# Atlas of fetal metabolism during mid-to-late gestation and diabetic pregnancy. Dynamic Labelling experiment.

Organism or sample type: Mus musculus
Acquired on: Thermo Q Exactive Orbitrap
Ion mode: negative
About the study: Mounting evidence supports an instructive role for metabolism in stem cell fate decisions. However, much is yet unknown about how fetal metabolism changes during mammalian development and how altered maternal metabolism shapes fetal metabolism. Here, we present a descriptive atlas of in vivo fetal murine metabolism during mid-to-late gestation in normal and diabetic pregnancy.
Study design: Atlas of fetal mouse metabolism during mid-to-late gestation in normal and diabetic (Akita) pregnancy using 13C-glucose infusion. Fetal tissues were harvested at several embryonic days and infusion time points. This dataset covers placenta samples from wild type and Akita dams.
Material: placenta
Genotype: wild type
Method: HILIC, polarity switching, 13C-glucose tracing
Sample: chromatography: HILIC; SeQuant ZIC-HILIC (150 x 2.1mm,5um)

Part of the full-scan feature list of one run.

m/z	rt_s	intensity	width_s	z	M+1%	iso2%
338.1080	330	2.2e4	23	-	-	-
228.0866	330	2.1e4	20	-	-	-
117.0674	330	2.0e4	13	-	-	-
125.8988	330	2.0e4	26	-	-	-
125.0958	330	1.9e4	68	-	-	-
410.0406	330	1.8e4	40	-	-	-
279.9058	330	1.8e4	40	-	-	-
204.9120	330	1.6e4	30	-	-	-
297.9162	330	1.5e4	36	-	-	-
439.8742	330	1.4e4	40	-	-	-
272.0179	330	1.4e4	30	-	-	-
228.9308	330	1.4e4	23	-	-	-
156.9537	330	1.3e4	16	-	-	-
281.9018	330	1.2e4	36	-	-	-
241.0708	330	1.2e4	20	-	-	-
189.0028	334	1.7e5	40	1	7	-
215.0461	334	7.0e4	46	-	-	-
194.9047	334	5.7e4	36	-	-	-
298.9125	334	5.6e4	46	1	19	-
220.9351	334	5.3e4	50	-	-	-
173.9562	334	4.2e4	56	-	-	-
355.0967	334	3.9e4	40	-	-	-
258.1814	334	3.7e4	23	-	-	-
279.0977	334	3.6e4	33	-	-	-
179.0337	334	3.5e4	23	-	-	-
166.0604	334	3.5e4	77	-	-	-
148.0615	334	3.4e4	13	-	-	-
350.0838	334	2.8e4	33	-	-	-
392.1664	334	2.4e4	30	-	-	-
165.0756	334	2.3e4	20	-	-	-
260.9171	334	2.2e4	50	-	-	-
140.9767	334	2.1e4	36	-	-	-
217.0707	334	2.0e4	54	-	-	-
491.9892	334	1.9e4	33	-	-	-
94.9822	334	1.6e4	23	-	-	-
361.0061	334	1.5e4	26	-	-	-
272.8823	334	1.4e4	17	-	-	-
343.0624	334	1.3e4	23	-	-	-
221.0594	334	1.2e4	13	-	-	-
305.2146	334	1.1e4	43	-	-	-
187.0963	337	1.4e5	43	1	10	-
194.0671	337	5.3e4	23	-	-	-
214.1073	337	5.1e4	39	-	-	-
254.0147	337	2.4e4	33	-	-	-
275.9344	337	2.2e4	46	-	-	-
166.0441	337	2.1e4	20	-	-	-
286.1876	337	2.1e4	16	-	-	-
240.0538	337	2.0e4	17	-	-	-
313.0033	337	1.7e4	33	-	-	-
174.1122	337	1.6e4	13	-	-	-
142.0859	337	1.2e4	13	-	-	-
302.0542	340	7.2e4	20	-	-	-
208.9919	340	5.7e4	17	-	-	-
286.9695	340	4.3e4	17	-	-	-
197.0307	340	3.0e4	30	-	-	-
358.0137	340	2.6e4	20	-	-	-
325.1428	340	2.4e4	17	-	-	-
253.0921	340	1.7e4	17	-	-	-
96.9587	340	1.5e4	49	-	-	-
325.1832	340	1.3e4	55	-	-	-
216.0979	344	1.1e5	30	-	-	-
433.1927	344	9.9e4	40	1	24	-
336.0319	344	9.6e4	27	-	-	-
128.0087	344	5.3e4	13	-	-	-
265.0728	344	4.7e4	13	-	-	-
290.0444	344	4.3e4	30	-	-	-
322.0955	344	4.2e4	26	-	-	-
493.1705	344	2.3e4	17	-	-	-
224.0119	344	2.2e4	13	-	-	-
167.0525	344	2.1e4	79	-	-	-
245.0294	344	2.1e4	17	-	-	-
206.0658	344	1.7e4	20	-	-	-
209.0895	344	1.4e4	29	-	-	-
806.1295	344	1.4e4	23	-	-	-
376.1171	347	1.1e5	33	1	19	-
132.0652	347	6.9e4	41	-	-	-
304.0656	347	4.3e4	17	-	-	-
342.1329	347	2.6e4	17	-	-	-
286.9111	347	2.4e4	17	-	-	-
291.1202	347	1.9e4	20	-	-	-
154.9583	347	1.6e4	90	-	-	-
127.9975	347	1.4e4	13	-	-	-
175.0711	350	1.9e5	26	-	-	-
232.9236	350	1.1e5	53	-	-	-
208.9335	350	9.9e4	20	-	-	-
246.0563	350	9.8e4	20	-	-	-
238.0241	350	8.2e4	13	-	-	-
333.0112	350	7.7e4	17	-	-	-
258.0741	350	4.9e4	26	-	-	-
351.0727	350	4.7e4	17	-	-	-
210.9306	350	4.6e4	13	-	-	-
369.1086	350	4.5e4	13	-	-	-
248.0531	350	3.7e4	17	-	-	-
211.0826	350	3.6e4	27	-	-	-
406.9008	350	3.0e4	43	-	-	-
404.0479	350	2.7e4	20	-	-	-
302.1348	350	2.5e4	36	-	-	-
198.0230	350	2.5e4	27	-	-	-
201.1233	350	2.5e4	30	-	-	-
278.0875	350	2.5e4	23	-	-	-
237.0233	350	2.1e4	17	-	-	-
233.9231	350	2.0e4	46	-	-	-
332.0149	350	2.0e4	13	-	-	-
446.0960	350	1.7e4	28	-	-	-
272.0879	350	1.5e4	36	-	-	-
354.0306	354	1.9e5	13	-	-	-
205.0818	354	1.8e5	22	-	-	-
131.0448	354	1.8e5	19	-	-	-
239.0025	354	1.5e5	19	-	-	-
256.0585	354	1.4e5	23	-	-	-
124.0059	354	9.4e4	39	-	-	-
311.1146	354	6.6e4	16	-	-	-
258.0556	354	5.2e4	19	-	-	-
246.1086	354	5.2e4	22	-	-	-
290.0672	354	4.1e4	19	-	-	-
443.1881	354	3.9e4	13	-	-	-
216.0867	354	3.8e4	31	-	-	-
114.0504	354	3.8e4	23	-	-	-
455.0962	354	3.6e4	26	-	-	-
114.0588	354	3.5e4	20	-	-	-
228.0082	354	2.2e4	16	-	-	-
115.0517	354	1.5e4	17	-	-	-
100.0026	354	1.4e4	71	-	-	-
784.1477	357	2.0e5	22	1	32	-
502.2755	357	1.6e5	16	-	-	-
163.0387	357	1.2e5	16	-	-	-
304.0792	357	1.0e5	13	-	-	-
391.5701	357	8.3e4	19	2	28	-
401.1551	357	7.0e4	13	-	-	-
294.0869	357	6.4e4	13	-	-	-
119.0488	357	6.0e4	16	-	-	-
339.1912	357	5.5e4	12	-	-	-
215.1025	357	4.6e4	22	-	-	-
172.0965	357	4.5e4	28	-	-	-
354.0820	357	3.6e4	13	-	-	-
167.5115	357	3.2e4	26	-	-	-
171.1126	357	2.5e4	16	-	-	-
125.8987	357	2.4e4	28	-	-	-
182.9872	357	1.6e4	68	-	-	-
94.9824	357	1.4e4	20	-	-	-
122.0234	357	1.2e4	26	-	-	-
663.3803	360	1.2e5	12	-	-	-
135.0435	360	9.1e4	68	-	-	-
171.0761	360	6.8e4	38	-	-	-
217.1182	360	4.7e4	18	-	-	-
361.1243	360	1.5e4	15	-	-	-
141.0655	363	1.5e5	18	-	-	-
327.1585	363	1.2e5	30	-	-	-
141.0155	363	1.2e5	30	-	-	-
145.0604	363	1.1e5	50	-	-	-
181.0469	363	1.0e5	24	-	-	-
132.0288	363	8.7e4	21	-	-	-
144.0652	363	7.2e4	25	-	-	-
139.0419	363	6.9e4	18	-	-	-
185.0054	363	5.4e4	24	-	-	-
209.0655	363	5.1e4	21	-	-	-
138.0385	363	4.7e4	18	-	-	-
312.1113	363	4.5e4	21	-	-	-
107.0488	363	2.9e4	111	-	-	-
234.0608	363	2.5e4	21	-	-	-
386.1420	363	2.0e4	14	-	-	-
649.3682	363	2.0e4	18	-	-	-
122.0710	363	1.8e4	21	-	-	-
155.1063	363	1.7e4	39	-	-	-
282.1198	363	1.5e4	24	-	-	-
159.0761	366	2.2e5	15	-	-	-
241.0932	366	1.0e5	21	-	-	-
745.4430	366	8.7e4	21	1	35	-
277.0855	366	7.5e4	28	-	-	-
118.0495	366	6.5e4	21	-	-	-
343.1131	366	3.6e4	12	-	-	-
201.0868	366	3.5e4	21	-	-	-
137.0569	366	3.0e4	18	-	-	-
101.0183	366	2.8e4	21	-	-	-
77.9682	366	2.5e4	285	-	-	-
96.9834	366	2.0e4	140	-	-	-
223.0578	366	1.8e4	14	-	-	-
130.0132	366	1.7e4	25	-	-	-
668.3206	366	1.7e4	14	-	-	-
198.9906	366	1.7e4	12	-	-	-
184.1078	366	1.5e4	14	-	-	-
292.1910	366	1.3e4	15	-	-	-
705.4118	369	2.1e5	21	1	32	9
133.0128	369	1.9e5	30	-	-	-
283.0290	369	1.9e5	14	-	-	-
116.0339	369	1.2e5	36	-	-	-
703.4325	369	1.1e5	17	1	39	-
866.5152	369	9.3e4	17	1	35	-
864.5369	369	7.4e4	17	1	39	-
349.1604	369	6.9e4	14	-	-	-
743.4638	369	5.2e4	17	1	40	-
282.0327	369	5.0e4	14	-	-	-
97.0258	369	4.1e4	30	-	-	-
256.0850	369	4.0e4	24	-	-	-
378.1028	369	3.6e4	24	-	-	-
244.1181	369	3.6e4	40	-	-	-
341.1456	369	3.4e4	12	-	-	-
159.0397	369	3.2e4	14	-	-	-
906.5462	369	3.0e4	14	-	-	-
689.4168	369	2.9e4	14	-	-	-
211.0383	369	2.8e4	24	-	-	-
701.4535	369	2.7e4	14	-	-	-
862.5577	369	2.6e4	12	-	-	-
199.1077	369	2.2e4	12	-	-	-
904.5682	369	2.2e4	12	-	-	-
205.0707	369	2.1e4	24	-	-	-
365.1916	369	2.0e4	14	-	-	-
708.3518	369	1.8e4	14	-	-	-
108.0203	369	1.6e4	17	-	-	-
125.0229	369	1.3e4	14	-	-	-
124.9866	372	1.3e5	30	-	-	-
582.3588	372	1.2e5	17	1	23	-
348.0858	372	1.2e5	33	1	15	-
243.0612	372	1.0e5	17	-	-	-
383.2023	372	9.3e4	20	-	-	-
260.1495	372	9.2e4	20	-	-	-
344.1009	372	9.1e4	14	-	-	-
367.1037	372	8.2e4	14	-	-	-
131.0811	372	7.4e4	21	-	-	-
403.5543	372	7.2e4	27	2	29	-
202.0822	372	7.0e4	27	-	-	-
421.2543	372	6.6e4	20	-	-	-
100.0390	372	5.8e4	17	-	-	-
342.1182	372	5.8e4	20	-	-	-
338.0542	372	5.1e4	12	-	-	-
240.0230	372	4.8e4	21	-	-	-
242.0209	372	4.7e4	11	-	-	-
166.0331	372	4.6e4	9	-	-	-
528.3120	372	4.6e4	17	-	-	-
175.0599	372	4.6e4	30	-	-	-
258.1338	372	3.4e4	17	-	-	-
272.9432	372	3.1e4	15	-	-	-
270.9452	372	2.6e4	15	-	-	-
183.0262	372	2.6e4	21	-	-	-
568.3433	372	2.4e4	14	-	-	-
247.0926	372	1.9e4	24	-	-	-
174.0888	372	1.8e4	11	-	-	-
244.1293	372	1.7e4	11	-	-	-
123.0436	372	1.3e4	23	-	-	-
220.1179	375	2.2e5	24	-	-	-
203.1025	375	1.9e5	23	1	7	-
128.0702	375	1.9e5	24	-	-	-
206.1022	375	1.5e5	23	1	13	-
204.0866	375	1.3e5	27	-	-	-
381.2230	375	4.6e4	20	-	-	-
304.0331	375	3.6e4	14	-	-	-
253.0920	375	3.6e4	27	-	-	-
201.1233	375	3.6e4	15	-	-	-
540.3480	375	3.3e4	20	-	-	-
252.0652	375	2.9e4	26	-	-	-
334.1974	375	2.5e4	11	-	-	-
178.1071	375	2.5e4	14	-	-	-
224.0554	375	2.5e4	24	-	-	-
102.0307	375	2.4e4	20	-	-	-
125.0594	375	1.5e4	36	-	-	-
809.1196	375	1.5e4	14	-	-	-
367.2072	375	1.4e4	11	-	-	-
246.1167	375	1.4e4	12	-	-	-
679.3867	377	1.4e5	12	-	-	-
516.3036	377	1.1e5	12	-	-	-
520.2795	377	8.5e4	12	-	-	-
101.0269	377	5.7e4	17	-	-	-
309.0455	377	2.1e4	20	-	-	-
168.0804	377	1.9e4	21	-	-	-
124.0389	377	1.2e4	17	-	-	-
322.0817	380	1.8e5	15	-	-	-
124.0136	380	1.6e5	9	-	-	-
357.1786	380	1.5e5	12	-	-	-
309.0625	380	1.4e5	12	-	-	-
135.0347	380	1.2e5	12	-	-	-
167.0115	380	1.2e5	12	-	-	-
293.0678	380	1.1e5	12	-	-	-
167.0257	380	8.7e4	15	-	-	-
296.1341	380	7.9e4	9	-	-	-
135.0364	380	3.8e4	12	-	-	-
142.0860	380	2.5e4	27	-	-	-
245.1133	384	1.4e5	43	-	-	-
272.0535	384	1.3e5	15	-	-	-
232.0679	384	1.2e5	13	-	-	-
327.0557	384	8.5e4	15	-	-	-
353.0884	384	8.3e4	19	-	-	-
191.0548	384	7.8e4	21	-	-	-
362.1014	384	5.2e4	12	-	-	-
192.9874	384	4.7e4	13	-	-	-
274.0506	384	4.3e4	15	-	-	-
136.8617	384	3.9e4	19	-	-	-
190.0345	387	2.2e5	16	-	-	-
199.8037	387	2.2e5	13	-	-	-
173.0807	387	2.1e5	16	-	-	-
238.0061	387	2.0e5	13	-	-	-
316.9798	387	1.9e5	16	-	-	-
112.9866	387	1.9e5	16	-	-	-
292.0664	387	1.9e5	16	-	-	-
132.8664	387	1.6e5	22	-	-	-
160.8406	387	1.5e5	16	-	-	-
134.8932	387	1.4e5	16	-	-	-
98.9654	387	1.4e5	16	-	-	-
162.8377	387	1.3e5	13	-	-	-
161.0554	387	1.3e5	13	-	-	-
114.0183	387	1.2e5	16	-	-	-
142.0495	387	1.2e5	19	-	-	-
259.9199	387	1.1e5	10	-	-	-
232.0929	387	9.4e4	19	-	-	-
135.0327	387	8.7e4	30	-	-	-
371.1352	387	8.5e4	13	-	-	-
131.0448	387	7.8e4	13	-	-	-
307.0663	387	7.7e4	10	-	-	-
359.0469	387	7.4e4	13	-	-	-
88.0026	387	6.9e4	83	-	-	-
417.1784	387	6.2e4	13	-	-	-
187.0963	387	6.0e4	16	-	-	-
178.0706	387	5.7e4	13	-	-	-
268.1045	387	5.6e4	19	-	-	-
152.9944	387	5.2e4	22	-	-	-
136.8902	387	5.1e4	13	-	-	-
332.1243	387	5.0e4	13	-	-	-
144.0288	387	4.0e4	40	-	-	-
184.0601	387	3.7e4	44	-	-	-
470.2241	387	2.9e4	19	-	-	-
297.2425	387	2.7e4	22	-	-	-
154.9971	387	2.7e4	24	-	-	-
284.1243	387	2.1e4	16	-	-	-
209.0655	390	2.2e5	13	-	-	-
193.0122	390	2.0e5	13	-	-	-
314.9044	390	1.9e5	10	-	-	-
294.9925	390	1.8e5	16	-	-	-
257.9239	390	1.5e5	13	-	-	-
97.0029	390	1.5e5	16	-	-	-
286.9112	390	1.4e5	13	-	-	-
293.0538	390	1.4e5	13	-	-	-
215.0549	390	1.2e5	50	-	-	-
275.9344	390	1.1e5	13	-	-	-
336.8973	390	1.0e5	16	-	-	-
418.1109	390	9.5e4	13	-	-	-
127.0387	390	8.5e4	19	-	-	-
134.8636	390	7.8e4	22	-	-	-
277.0501	390	7.7e4	26	-	-	-
190.0708	390	6.2e4	16	-	-	-
313.0398	390	5.6e4	13	-	-	-
144.0050	390	4.9e4	23	-	-	-
298.0227	390	4.7e4	22	-	-	-
158.0809	390	4.2e4	19	-	-	-
130.0132	390	4.1e4	16	-	-	-
197.0920	390	3.9e4	22	-	-	-
399.1303	390	3.5e4	13	-	-	-
229.0706	390	3.5e4	19	-	-	-
326.0891	390	3.1e4	19	-	-	-
185.0444	390	3.0e4	28	-	-	-
217.0708	390	2.6e4	19	-	-	-
185.1170	390	2.4e4	36	-	-	-
169.0856	390	2.3e4	149	-	-	-
269.2114	390	2.2e4	36	-	-	-
305.0440	390	1.7e4	13	-	-	-
275.0530	393	2.0e5	35	-	-	-
363.0217	393	1.1e5	13	-	-	-
381.0834	393	6.6e4	16	-	-	-
390.9804	393	6.6e4	20	-	-	-
187.0907	393	4.5e4	16	-	-	-
172.9565	397	1.7e5	35	-	-	-
154.9459	397	1.2e5	35	-	-	-
368.1233	397	1.1e5	13	-	-	-
391.0164	397	4.0e4	13	-	-	-
203.0548	397	3.9e4	41	-	-	-
369.1195	399	1.3e5	19	-	-	-
185.0112	399	1.3e5	13	-	-	-
372.9694	399	9.9e4	23	-	-	-
320.0911	399	9.5e4	16	-	-	-
239.1141	399	6.8e4	9	-	-	-
256.1126	403	2.0e5	16	-	-	-
236.0765	403	1.9e5	19	-	-	-
206.1022	403	1.9e5	13	-	-	-
132.0562	403	1.4e5	16	-	-	-
198.9999	403	1.3e5	22	-	-	-
236.1129	403	1.2e5	16	-	-	-
191.0661	403	1.1e5	25	-	-	-
397.1140	403	9.5e4	16	-	-	-
572.0776	403	9.1e4	19	-	-	-
498.1626	403	9.0e4	10	-	-	-
310.0773	403	8.4e4	19	-	-	-
161.0077	403	8.1e4	41	-	-	-
253.1024	403	7.4e4	16	-	-	-
421.0269	403	6.5e4	19	-	-	-
307.0938	403	6.1e4	13	-	-	-
309.0759	403	5.5e4	13	-	-	-
166.9737	403	4.6e4	16	-	-	-
194.9048	403	4.5e4	25	-	-	-
438.9828	403	2.9e4	19	-	-	-
412.0709	406	2.1e5	16	-	-	-
589.2076	406	2.0e5	13	-	-	-
72.0077	406	1.9e5	16	-	-	-
239.0761	406	1.6e5	25	-	-	-
498.1086	406	1.5e5	13	-	-	-
210.0372	406	1.3e5	16	-	-	-
556.1671	406	1.2e5	13	-	-	-
329.1375	406	1.2e5	16	-	-	-
468.1507	406	1.2e5	22	-	-	-
200.0527	406	1.1e5	16	-	-	-
98.0597	406	1.0e5	16	-	-	-
206.0294	406	1.0e5	86	-	-	-
211.0824	406	9.3e4	22	-	-	-
